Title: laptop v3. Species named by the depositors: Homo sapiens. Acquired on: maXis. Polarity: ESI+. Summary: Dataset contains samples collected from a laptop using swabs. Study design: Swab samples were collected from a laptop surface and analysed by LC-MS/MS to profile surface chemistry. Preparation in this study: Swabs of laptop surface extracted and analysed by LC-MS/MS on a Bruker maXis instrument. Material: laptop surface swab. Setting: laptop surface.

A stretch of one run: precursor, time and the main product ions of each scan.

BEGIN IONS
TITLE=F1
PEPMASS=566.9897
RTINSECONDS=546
226.9925 999
158.9913 390
362.9924 193
430.9972 141
564.5406 130
159.0144 112
176.8916 112
143.0724 99
563.4735 99
305.0267 95
END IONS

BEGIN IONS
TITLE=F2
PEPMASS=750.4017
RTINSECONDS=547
709.3674 999
711.3745 697
710.3743 469
712.3707 426
226.9546 351
693.3342 210
694.3652 207
487.1828 204
696.3486 202
748.5513 199
END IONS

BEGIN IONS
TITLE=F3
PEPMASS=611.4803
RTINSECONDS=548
611.4799 999
609.3919 405
609.7320 284
605.0626 171
268.1562 168
200.9582 165
609.4373 162
257.2375 142
590.3908 142
93.9232 139
END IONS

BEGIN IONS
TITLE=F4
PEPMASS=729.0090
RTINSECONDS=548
727.5066 999
729.0085 126
END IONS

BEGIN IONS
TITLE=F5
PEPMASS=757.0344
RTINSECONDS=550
727.5089 999
728.0073 696
757.0283 262
755.5253 256
728.5087 143
712.3808 103
226.9510 90
430.9115 83
713.3870 68
401.9283 59
END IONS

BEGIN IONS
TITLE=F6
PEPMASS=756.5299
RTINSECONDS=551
756.5286 999
727.5131 406
728.0115 345
712.3800 215
226.9523 184
711.3765 131
753.5146 126
265.9626 88
430.9115 85
754.4925 80
END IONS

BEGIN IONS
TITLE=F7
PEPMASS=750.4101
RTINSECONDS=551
709.3825 999
711.3814 634
710.3819 381
693.3452 222
713.3975 191
226.9536 175
709.4890 167
712.3843 167
505.1884 155
265.9625 145
END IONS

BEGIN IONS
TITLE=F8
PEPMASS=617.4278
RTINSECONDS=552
617.4260 999
615.0623 288
615.5507 277
171.1449 244
265.9720 237
226.9483 233
614.4454 226
287.1589 204
431.9680 197
267.1540 190
END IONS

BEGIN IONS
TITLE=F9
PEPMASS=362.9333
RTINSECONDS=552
158.9611 999
226.9507 800
361.2747 538
90.9753 461
243.0842 333
360.9082 314
361.1786 295
345.2238 269
129.9864 256
105.0344 250
END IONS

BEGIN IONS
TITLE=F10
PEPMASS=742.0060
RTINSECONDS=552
742.0087 999
226.9511 511
265.9645 501
158.9642 357
740.4677 310
738.5156 255
469.9252 245
362.9246 220
717.4763 215
401.9428 182
END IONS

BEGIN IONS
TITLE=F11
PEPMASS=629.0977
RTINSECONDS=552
629.0950 999
317.1725 723
559.4276 375
626.4320 326
226.9431 276
625.9199 270
605.7335 264
627.4951 251
627.4429 230
318.1775 208
END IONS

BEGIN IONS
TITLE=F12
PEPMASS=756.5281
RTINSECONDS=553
756.5287 999
727.4984 125
719.9953 78
728.0071 60
711.3801 57
226.9480 56
712.3740 56
282.9512 50
754.5290 48
753.8068 46
END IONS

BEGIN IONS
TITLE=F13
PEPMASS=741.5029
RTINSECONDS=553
741.5045 999
265.9647 348
226.9501 274
739.5071 127
430.9114 120
158.9596 92
294.9295 79
738.1543 72
469.9239 66
739.5201 65
END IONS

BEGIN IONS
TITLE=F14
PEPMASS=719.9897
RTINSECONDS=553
719.9961 999
226.9485 612
717.5176 462
362.9197 359
716.5295 322
717.0121 301
718.0060 267
689.4802 257
218.9182 250
397.2748 226
END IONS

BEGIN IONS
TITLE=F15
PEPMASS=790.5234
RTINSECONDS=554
756.5270 999
226.9527 802
757.0287 633
787.5747 633
755.5109 500
788.5797 415
265.9589 372
757.5292 357
758.0385 345
758.5162 272
END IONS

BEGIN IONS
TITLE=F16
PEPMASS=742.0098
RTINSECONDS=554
742.0113 999
265.9628 378
226.9522 192
739.4891 147
362.9312 130
723.4802 110
401.9429 109
469.9186 103
173.1571 98
739.5364 97
END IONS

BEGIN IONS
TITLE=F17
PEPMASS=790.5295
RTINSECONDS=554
756.5366 999
757.0333 600
757.5396 519
756.0327 330
758.0386 312
226.9525 288
787.6088 210
158.9640 199
129.9852 197
787.5613 197
END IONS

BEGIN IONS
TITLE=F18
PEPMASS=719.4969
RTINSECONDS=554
719.4941 999
717.4985 361
717.5563 347
362.9232 342
226.9593 281
158.9635 252
411.3673 239
716.5381 208
717.0327 200
715.5667 188
END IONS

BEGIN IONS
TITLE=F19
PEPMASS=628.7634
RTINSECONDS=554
628.7682 999
347.2256 805
595.4117 736
625.5162 712
226.9548 376
319.1920 336
317.1689 320
343.2237 307
626.4095 291
312.6857 231
END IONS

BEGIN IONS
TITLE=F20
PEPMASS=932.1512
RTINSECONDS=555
362.9260 999
226.9514 927
929.6632 860
932.1492 803
930.6497 602
265.9649 556
927.7037 350
793.5762 319
315.0636 314
437.2047 309
END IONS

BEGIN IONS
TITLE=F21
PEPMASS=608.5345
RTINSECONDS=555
608.5351 999
130.0107 219
266.0115 206
567.4866 146
605.8425 144
205.1196 141
606.5802 135
309.2395 133
546.3685 133
605.5195 125
END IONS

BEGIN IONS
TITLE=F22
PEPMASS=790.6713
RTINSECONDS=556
756.6708 999
757.1664 591
757.6722 514
758.1741 269
226.9963 208
788.7348 134
787.7146 123
430.9969 119
770.3337 93
402.0277 89
END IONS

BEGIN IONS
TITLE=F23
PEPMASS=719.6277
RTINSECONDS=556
719.6314 999
717.6199 348
716.6301 328
226.9924 286
716.6693 248
717.6756 228
397.3574 221
690.1567 213
716.1602 177
363.0038 173
END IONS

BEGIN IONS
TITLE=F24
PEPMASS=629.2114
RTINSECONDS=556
629.2076 999
317.2303 498
627.5645 334
375.3120 287
558.5983 265
319.2475 229
50.9434 225
627.6031 222
610.1742 211
626.6096 211
END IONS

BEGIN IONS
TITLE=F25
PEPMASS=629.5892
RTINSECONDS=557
317.2312 999
629.5967 460
347.2858 184
318.2377 171
345.2640 145
375.3194 141
445.3499 141
250.9218 132
625.8910 128
387.3141 124
END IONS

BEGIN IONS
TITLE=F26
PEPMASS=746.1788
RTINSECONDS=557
742.6417 999
709.5092 848
744.6683 744
742.1422 712
743.6698 532
226.9916 374
725.2767 359
743.1480 331
243.2231 313
710.5034 313
END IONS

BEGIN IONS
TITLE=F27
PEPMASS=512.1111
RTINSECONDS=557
512.1055 999
158.9952 287
356.9685 162
306.0431 153
198.0141 150
267.2122 144
245.1216 140
212.0286 137
295.1140 125
494.5795 125
END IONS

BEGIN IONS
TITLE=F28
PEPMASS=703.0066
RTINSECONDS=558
226.9932 999
266.0096 391
699.6340 234
365.1988 212
430.9952 207
362.9922 184
227.9977 154
158.9952 146
498.9809 119
700.6658 116
END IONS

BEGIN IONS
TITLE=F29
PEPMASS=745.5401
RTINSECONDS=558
742.0004 999
226.9528 519
742.5162 506
265.9632 496
214.1538 426
173.1534 413
709.3746 386
741.4984 326
129.9886 323
115.1097 293
END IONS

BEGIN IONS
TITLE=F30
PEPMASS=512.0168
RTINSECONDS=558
512.0167 999
480.6758 201
190.8812 178
241.0528 175
467.8063 171
431.1783 158
172.9783 155
494.4916 155
353.2723 152
510.2527 152
END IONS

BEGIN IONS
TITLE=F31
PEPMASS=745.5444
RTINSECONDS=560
742.0063 999
265.9667 436
743.5437 436
226.9493 368
709.3829 344
429.2841 342
742.5310 337
185.1365 318
741.5027 313
173.1527 280
END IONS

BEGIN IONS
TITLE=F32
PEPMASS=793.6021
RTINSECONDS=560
757.0361 999
756.5294 698
757.5343 408
793.5987 215
758.0341 201
226.9536 51
756.6106 50
758.5472 40
265.9585 38
696.1169 35
END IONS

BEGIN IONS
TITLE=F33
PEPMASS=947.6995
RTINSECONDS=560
947.7041 999
158.9641 378
129.9881 301
945.7042 289
226.9546 283
265.9619 278
401.9419 268
917.6459 210
919.6917 205
430.9086 191
END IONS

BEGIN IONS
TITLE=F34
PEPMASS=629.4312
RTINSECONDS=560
629.4354 999
317.1772 648
359.8626 393
347.2122 367
587.0685 356
627.9199 340
134.9435 335
627.4875 329
627.7547 298
329.1949 292
END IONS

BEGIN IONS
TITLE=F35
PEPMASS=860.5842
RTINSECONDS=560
792.5938 999
858.6224 469
793.5983 439
857.5936 418
226.9539 414
794.6118 385
265.9695 349
158.9666 309
858.0753 290
320.8601 280
END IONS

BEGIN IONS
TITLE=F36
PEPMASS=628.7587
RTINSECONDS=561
628.7655 999
625.4916 278
347.2304 194
317.1700 187
626.5131 185
318.1804 182
626.4833 142
582.4568 139
218.0813 132
307.1956 132
END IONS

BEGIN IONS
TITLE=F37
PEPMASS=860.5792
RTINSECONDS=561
792.6014 999
793.6003 468
226.9568 454
858.6649 302
757.5460 262
794.6202 243
859.0660 200
756.5334 189
858.5933 186
194.0872 181
END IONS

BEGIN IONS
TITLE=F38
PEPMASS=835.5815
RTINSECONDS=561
226.9495 999
362.9264 664
430.9100 446
835.5764 366
756.5269 295
757.0388 232
757.5318 232
566.8967 209
831.6180 201
158.9669 149
END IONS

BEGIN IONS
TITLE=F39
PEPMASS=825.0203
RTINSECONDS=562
756.5366 999
757.0339 901
821.5568 566
822.0697 561
226.9500 391
822.5681 310
757.5314 277
758.0366 275
651.4897 212
265.9648 172
END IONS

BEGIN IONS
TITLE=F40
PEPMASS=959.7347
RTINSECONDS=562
959.7368 999
226.9523 105
957.6819 63
265.9626 55
294.9398 54
362.9258 53
957.6125 37
270.9855 33
469.9237 33
535.4115 31
END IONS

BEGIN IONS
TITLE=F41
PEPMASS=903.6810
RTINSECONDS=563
226.9516 999
430.9157 540
158.9628 253
901.6254 253
203.0667 198
901.6820 198
900.6742 177
794.6176 169
802.6176 169
265.9624 161
END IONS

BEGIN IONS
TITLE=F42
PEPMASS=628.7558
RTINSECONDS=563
628.7581 999
317.1735 295
329.2101 287
347.2203 254
626.4973 236
158.9606 189
625.4895 176
337.1020 150
563.8322 150
216.9397 145
END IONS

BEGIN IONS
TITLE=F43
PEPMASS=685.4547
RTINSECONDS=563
226.9529 999
401.2325 980
683.4788 877
683.5491 560
659.4342 493
682.4712 487
129.9864 378
175.0370 359
682.8077 359
683.8343 359
END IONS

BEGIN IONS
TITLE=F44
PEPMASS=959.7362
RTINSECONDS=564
959.7338 999
226.9506 65
158.9620 60
566.8833 30
925.6729 27
957.6653 25
661.3959 24
932.1009 22
352.8985 21
347.2276 21
END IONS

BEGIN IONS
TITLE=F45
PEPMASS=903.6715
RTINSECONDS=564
226.9510 999
158.9639 715
903.6673 573
362.9275 431
265.9620 284
430.9119 284
901.6688 237
862.5839 192
417.2218 173
579.3677 168
END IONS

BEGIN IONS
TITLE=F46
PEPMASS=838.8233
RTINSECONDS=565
226.9518 999
756.5228 754
757.0290 707
362.9291 517
566.8919 352
498.8972 346
430.9104 295
265.9728 270
757.5300 264
836.5748 241
END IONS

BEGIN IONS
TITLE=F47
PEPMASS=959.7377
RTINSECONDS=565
959.7367 999
226.9525 62
430.9101 30
158.9660 28
444.9493 26
126.0692 23
209.1302 23
322.2821 22
958.1548 22
198.9734 22
END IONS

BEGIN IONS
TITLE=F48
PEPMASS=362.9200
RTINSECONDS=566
158.9625 999
226.9523 638
243.0995 496
361.2426 439
212.1953 432
361.3004 411
191.0295 404
252.1118 383
220.2623 369
100.9579 361
END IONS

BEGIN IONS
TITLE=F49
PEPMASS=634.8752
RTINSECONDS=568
226.9525 999
158.9632 433
129.9879 164
227.9568 156
604.9721 103
631.9304 100
319.2285 96
632.7762 96
283.2648 94
554.3656 94
END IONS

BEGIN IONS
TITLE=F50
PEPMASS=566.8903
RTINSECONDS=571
226.9521 999
158.9629 733
159.9708 235
227.9500 224
553.8552 150
564.4394 150
362.9385 139
257.1132 133
436.9712 133
311.3149 130
END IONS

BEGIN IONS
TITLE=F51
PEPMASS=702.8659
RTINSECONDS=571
226.9515 999
158.9649 514
362.9278 145
430.9099 133
129.9867 122
164.0329 117
141.1179 92
228.9586 90
365.1396 90
401.2316 85
END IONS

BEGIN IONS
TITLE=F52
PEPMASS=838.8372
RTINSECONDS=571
226.9519 999
158.9659 394
430.9084 175
362.9253 157
836.0731 125
835.5735 75
498.9150 73
756.5223 72
129.9958 71
300.9822 65
END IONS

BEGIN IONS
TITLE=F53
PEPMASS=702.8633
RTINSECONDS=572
226.9508 999
158.9639 794
362.9259 173
227.9555 167
129.9866 87
430.9124 87
265.9686 81
536.8144 69
658.7897 61
673.4056 58
END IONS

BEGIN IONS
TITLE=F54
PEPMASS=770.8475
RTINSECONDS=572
226.9516 999
158.9652 350
362.9249 225
430.9112 93
748.0494 69
699.5375 59
710.4296 46
82.0165 44
718.8018 44
531.3516 41
END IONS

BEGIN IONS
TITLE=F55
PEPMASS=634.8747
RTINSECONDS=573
226.9514 999
158.9624 963
90.9742 203
158.9912 203
599.8728 164
362.9253 159
618.6561 156
122.8764 153
619.5070 150
282.2855 145
END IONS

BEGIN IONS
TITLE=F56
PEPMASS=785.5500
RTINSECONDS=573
785.5430 999
362.9210 339
756.5240 326
226.9498 213
430.9068 204
748.9987 193
184.0767 156
757.0342 156
783.5303 133
265.9593 122
END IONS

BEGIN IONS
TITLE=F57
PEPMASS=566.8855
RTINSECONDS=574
226.9509 999
158.9640 656
228.9570 132
364.9480 132
510.0124 111
445.9213 109
84.9910 107
90.9785 98
175.9058 98
283.2690 98
END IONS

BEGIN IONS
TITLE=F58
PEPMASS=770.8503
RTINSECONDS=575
226.9510 999
158.9637 434
294.9411 107
362.9311 106
430.9211 83
363.9379 69
227.9548 55
90.9747 45
566.8917 41
194.9964 38
END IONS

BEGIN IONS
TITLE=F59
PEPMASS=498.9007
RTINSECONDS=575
226.9507 999
158.9670 421
90.9764 162
184.8822 154
165.1599 122
152.0405 105
83.0827 100
159.9727 98
303.1896 96
117.9802 83
END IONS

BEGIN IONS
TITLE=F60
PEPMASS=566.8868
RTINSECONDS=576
226.9509 999
158.9633 961
227.9587 120
230.9269 114
90.9760 111
362.9292 100
143.1080 95
227.0010 88
96.9403 78
294.9321 78
END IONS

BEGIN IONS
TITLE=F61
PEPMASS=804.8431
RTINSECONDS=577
226.9505 999
362.9230 711
430.9131 570
158.9631 232
566.8863 229
498.8981 174
702.8557 145
634.8912 127
294.9379 105
401.9337 104
END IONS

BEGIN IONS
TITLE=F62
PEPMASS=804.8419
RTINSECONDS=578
226.9507 999
362.9247 568
430.9164 394
498.9000 242
158.9669 192
294.9414 161
566.8873 159
634.8749 110
702.8636 99
401.9342 89
END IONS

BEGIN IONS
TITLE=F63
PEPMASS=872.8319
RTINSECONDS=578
226.9515 999
430.9129 482
362.9252 365
158.9645 343
634.8651 250
702.8589 240
498.8997 227
566.8858 224
838.8470 201
567.9062 120
END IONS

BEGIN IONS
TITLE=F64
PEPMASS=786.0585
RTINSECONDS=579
786.0525 999
226.9523 697
430.9165 410
306.8959 284
227.9607 282
362.9237 227
442.8709 207
444.8705 207
308.8965 196
184.0767 176
END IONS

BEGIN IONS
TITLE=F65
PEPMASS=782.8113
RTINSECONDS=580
226.9511 999
306.8920 865
158.9650 567
232.1891 380
367.2214 356
81.0993 315
633.4411 304
487.3040 292
262.8899 286
576.3588 286
END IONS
